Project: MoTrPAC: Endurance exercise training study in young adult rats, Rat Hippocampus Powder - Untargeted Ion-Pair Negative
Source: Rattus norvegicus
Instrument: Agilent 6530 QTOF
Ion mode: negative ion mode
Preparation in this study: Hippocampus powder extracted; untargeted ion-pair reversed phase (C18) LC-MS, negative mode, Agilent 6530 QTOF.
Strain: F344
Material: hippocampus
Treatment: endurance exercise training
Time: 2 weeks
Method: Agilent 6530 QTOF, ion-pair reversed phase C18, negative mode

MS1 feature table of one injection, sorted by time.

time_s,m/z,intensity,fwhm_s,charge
839,411.250,3.2e3,6,-
839,832.060,1.2e3,9,-
839,914.052,1.1e3,9,-
839,751.024,1.0e3,8,-
839,955.974,1.0e3,14,-
840,1169.052,1.5e3,13,-
840,816.046,1.4e3,17,-
840,404.278,1.3e3,5,-
840,655.007,1.2e3,9,-
840,976.064,1.1e3,7,-
841,1111.057,1.5e3,18,-
841,401.338,1.4e3,7,-
841,993.044,1.3e3,16,-
841,919.040,1.3e3,17,-
841,1155.057,1.3e3,4,-
841,982.032,1.2e3,7,-
841,675.023,1.2e3,17,-
841,916.080,1.1e3,12,-
841,845.042,1.1e3,13,-
841,513.992,9.8e2,13,-
841,808.048,9.7e2,10,-
841,786.067,9.4e2,9,-
841,486.256,9.4e2,13,-
842,472.259,2.1e3,19,-
842,1071.050,1.4e3,18,-
842,765.046,1.3e3,9,-
842,1057.052,1.2e3,9,-
842,1063.053,1.1e3,16,-
842,1075.051,1.1e3,14,-
842,945.048,9.9e2,9,1
842,497.167,9.4e2,7,-
843,1193.064,1.7e3,14,-
843,1121.046,1.5e3,5,-
843,995.041,1.1e3,11,-
843,595.997,1.1e3,14,-
843,977.037,1.0e3,26,-
844,1149.052,2.1e3,16,-
844,468.286,2.0e3,11,-
844,1151.051,1.6e3,18,-
844,1079.043,1.5e3,22,-
844,1025.045,1.3e3,25,-
844,1078.066,1.1e3,9,-
844,959.041,1.0e3,11,-
844,806.064,9.9e2,13,-
844,759.028,9.8e2,9,-
845,911.764,4.4e3,45,-
845,389.309,2.6e3,14,-
845,1153.055,2.1e3,19,-
845,1165.055,2.1e3,16,-
845,1127.043,2.0e3,12,-
845,1039.040,1.8e3,19,-
845,1141.053,1.7e3,18,-
845,1049.045,1.6e3,18,-
845,1035.047,1.6e3,12,-
845,1163.063,1.5e3,13,-
845,1055.044,1.5e3,21,-
845,1031.049,1.4e3,14,-
845,1027.040,1.3e3,18,-
845,1003.032,1.1e3,11,-
846,484.277,2.8e3,19,1
846,1189.058,1.7e3,19,-
846,1056.064,1.3e3,12,-
846,1098.071,1.1e3,10,-
846,1044.063,1.1e3,8,-
846,1019.047,1.1e3,11,-
846,554.005,1.1e3,19,-
846,979.035,1.0e3,15,-
846,968.062,1.0e3,9,-
846,1022.064,9.7e2,6,-
847,1073.044,1.9e3,17,-
847,1103.046,1.7e3,21,-
847,1085.047,1.7e3,13,-
847,1094.068,1.5e3,15,-
847,982.017,1.5e3,11,-
847,969.038,1.4e3,10,-
847,1011.047,1.4e3,12,-
847,991.041,1.3e3,10,-
847,972.040,1.1e3,12,1
848,1173.057,2.2e3,14,-
848,1185.061,1.8e3,22,-
848,985.015,1.8e3,16,-
848,1125.056,1.8e3,18,-
848,1129.051,1.7e3,15,-
848,1139.052,1.7e3,15,-
848,1107.050,1.7e3,19,-
848,1137.047,1.7e3,18,-
848,1091.052,1.5e3,16,-
848,1059.044,1.5e3,12,-
848,1119.056,1.5e3,20,-
848,1077.046,1.5e3,19,-
848,1063.038,1.4e3,11,-
848,1005.042,1.3e3,15,1
848,1029.038,1.3e3,18,-
848,1037.039,1.3e3,20,-
848,987.039,1.3e3,16,-
848,997.030,1.2e3,13,-
848,954.054,1.2e3,10,-
848,1001.047,1.2e3,16,-
848,999.040,1.1e3,21,-
848,449.333,1.1e3,5,-
